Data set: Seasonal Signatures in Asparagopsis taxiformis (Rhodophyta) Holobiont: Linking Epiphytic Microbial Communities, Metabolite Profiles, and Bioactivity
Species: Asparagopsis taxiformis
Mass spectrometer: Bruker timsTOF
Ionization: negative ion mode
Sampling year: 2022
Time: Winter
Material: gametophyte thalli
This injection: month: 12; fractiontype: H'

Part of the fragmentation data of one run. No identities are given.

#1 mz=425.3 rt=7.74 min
425.3 100
126.9 15

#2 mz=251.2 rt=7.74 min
251.2 100

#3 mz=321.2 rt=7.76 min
321.2 29
321.2 100

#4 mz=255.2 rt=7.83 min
255.2 100

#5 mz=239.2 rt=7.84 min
239.2 100

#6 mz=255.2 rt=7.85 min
255.2 100

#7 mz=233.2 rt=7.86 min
233.2 100

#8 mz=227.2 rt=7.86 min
227.2 100
101.0 35

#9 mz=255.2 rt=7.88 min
255.2 100

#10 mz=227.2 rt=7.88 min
227.2 100

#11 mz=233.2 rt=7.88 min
233.2 100

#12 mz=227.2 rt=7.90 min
227.2 100

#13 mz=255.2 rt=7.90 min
255.2 100

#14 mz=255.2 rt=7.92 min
255.2 100

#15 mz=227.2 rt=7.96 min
227.2 100
209.2 1

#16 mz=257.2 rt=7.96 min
256.2 100

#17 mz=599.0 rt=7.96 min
599.0 100
597.0 15
565.0 16
563.1 13
563.1 20
561.1 13
530.1 17
126.9 18

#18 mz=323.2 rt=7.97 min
227.2 100

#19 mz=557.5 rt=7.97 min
235.1 2
228.2 12
227.2 100

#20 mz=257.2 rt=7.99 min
256.2 100

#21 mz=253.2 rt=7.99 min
252.2 100

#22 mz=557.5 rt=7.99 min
235.1 2
228.2 16
227.2 100
126.9 2

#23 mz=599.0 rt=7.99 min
599.0 100
599.0 57
597.0 43
563.1 58
563.0 73
562.1 47
561.1 57
305.2 47

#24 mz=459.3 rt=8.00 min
459.3 100
228.2 40
126.9 25

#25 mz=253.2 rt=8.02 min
252.2 100

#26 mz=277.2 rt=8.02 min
277.2 100

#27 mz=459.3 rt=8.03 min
459.3 100
209.2 17
126.9 38

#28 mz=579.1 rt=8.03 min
579.1 62
543.1 41
543.1 45
469.1 25
126.9 100

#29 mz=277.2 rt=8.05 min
277.2 100

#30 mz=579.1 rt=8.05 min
543.1 88
277.2 56
126.9 100

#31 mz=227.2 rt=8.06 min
227.2 100
210.2 1
209.2 2

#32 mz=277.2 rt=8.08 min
277.2 100
259.2 13
152.1 14

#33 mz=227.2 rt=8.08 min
227.2 100
209.2 3
126.9 2

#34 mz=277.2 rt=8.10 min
277.2 100
188.9 13

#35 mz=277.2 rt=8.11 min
277.2 100

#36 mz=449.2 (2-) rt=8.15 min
803.5 41
449.3 100
433.3 50

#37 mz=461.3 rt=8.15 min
461.3 100
300.2 11
126.9 13

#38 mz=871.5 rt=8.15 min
871.5 100
197.1 15
126.9 64

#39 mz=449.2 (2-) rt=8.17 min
449.3 100
449.2 16

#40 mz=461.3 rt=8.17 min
461.3 100

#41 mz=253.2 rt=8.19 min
253.2 100
235.2 3

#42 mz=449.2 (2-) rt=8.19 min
450.3 49
449.3 100
448.3 30

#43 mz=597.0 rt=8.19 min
597.0 100
595.0 24
563.0 22
561.0 41
559.0 10

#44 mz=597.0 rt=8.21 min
597.0 100
595.0 32
563.0 20
561.0 43
559.0 17
157.0 8

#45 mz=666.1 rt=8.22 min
666.1 100
666.0 18
126.9 11

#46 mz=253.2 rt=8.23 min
253.2 100
235.2 1

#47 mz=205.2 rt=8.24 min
205.2 100

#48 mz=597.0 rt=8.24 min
597.0 100
595.0 14
561.0 21
560.0 9
559.0 17
524.1 12
523.1 10
253.2 22
126.9 9

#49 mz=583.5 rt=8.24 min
254.2 12
253.2 100

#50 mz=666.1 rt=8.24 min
666.1 100
126.9 15

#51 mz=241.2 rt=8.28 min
241.2 100

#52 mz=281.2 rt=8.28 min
281.2 100

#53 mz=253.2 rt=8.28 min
253.2 100

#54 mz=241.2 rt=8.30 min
241.2 100

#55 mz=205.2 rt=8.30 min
205.2 100
205.1 1
190.1 2

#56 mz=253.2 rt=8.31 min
253.2 100
235.2 3

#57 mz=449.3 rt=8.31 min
449.3 100
363.2 8

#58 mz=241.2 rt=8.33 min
241.2 100

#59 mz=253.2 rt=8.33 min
253.2 100
236.2 2
235.2 4

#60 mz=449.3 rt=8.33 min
449.3 100
363.2 9
126.9 8

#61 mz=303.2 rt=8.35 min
303.2 90
289.2 81
242.2 100

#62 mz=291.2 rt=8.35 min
291.2 100
117.9 40

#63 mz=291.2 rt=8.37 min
291.2 100

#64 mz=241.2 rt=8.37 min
241.2 100

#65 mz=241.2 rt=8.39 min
241.2 100
222.1 19

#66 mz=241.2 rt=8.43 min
241.2 100
223.2 3

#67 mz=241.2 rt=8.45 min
241.2 100
223.2 3

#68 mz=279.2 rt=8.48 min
279.2 100

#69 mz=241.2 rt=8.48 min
241.2 100
223.2 3

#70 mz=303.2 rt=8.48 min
303.2 100
301.2 12
289.2 2
260.2 3
259.2 7
257.2 1
254.2 1
243.2 1
242.2 3
241.2 27
231.2 2
219.1 1
205.2 2
177.1 2

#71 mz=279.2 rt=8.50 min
279.2 100
279.2 2

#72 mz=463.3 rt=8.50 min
463.3 100
303.2 10
126.9 43

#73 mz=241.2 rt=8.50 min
241.2 100

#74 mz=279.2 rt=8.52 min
279.2 100
222.4 1

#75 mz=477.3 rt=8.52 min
477.3 100
475.4 5
126.9 6

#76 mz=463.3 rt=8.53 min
463.3 100
303.2 23
126.9 22

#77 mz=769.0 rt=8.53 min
769.0 47
767.0 16
767.0 16
733.0 16
643.0 16
126.9 100

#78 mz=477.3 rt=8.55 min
477.3 100
126.9 8

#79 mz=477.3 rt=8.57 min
477.3 100
475.4 10
171.1 9

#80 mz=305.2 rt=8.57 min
305.2 36
289.2 71
220.1 21
219.1 100
145.1 13

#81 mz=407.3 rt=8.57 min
407.3 19
390.3 22
389.3 100

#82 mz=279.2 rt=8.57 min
279.2 100
111.2 2

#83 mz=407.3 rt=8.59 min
407.3 43
390.3 26
389.3 100
346.2 9

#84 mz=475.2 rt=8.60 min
475.3 75
473.4 84
343.5 78
334.9 100
219.1 73
109.1 67

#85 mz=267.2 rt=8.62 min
267.2 100

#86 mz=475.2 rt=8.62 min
475.4 49
473.4 100
126.9 57

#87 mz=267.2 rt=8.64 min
267.2 100

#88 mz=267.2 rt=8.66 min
267.2 100

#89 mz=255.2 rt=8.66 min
255.2 100
165.9 73
159.4 79

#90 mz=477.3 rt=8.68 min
477.4 14
477.3 100

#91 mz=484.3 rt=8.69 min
312.3 100
265.2 28
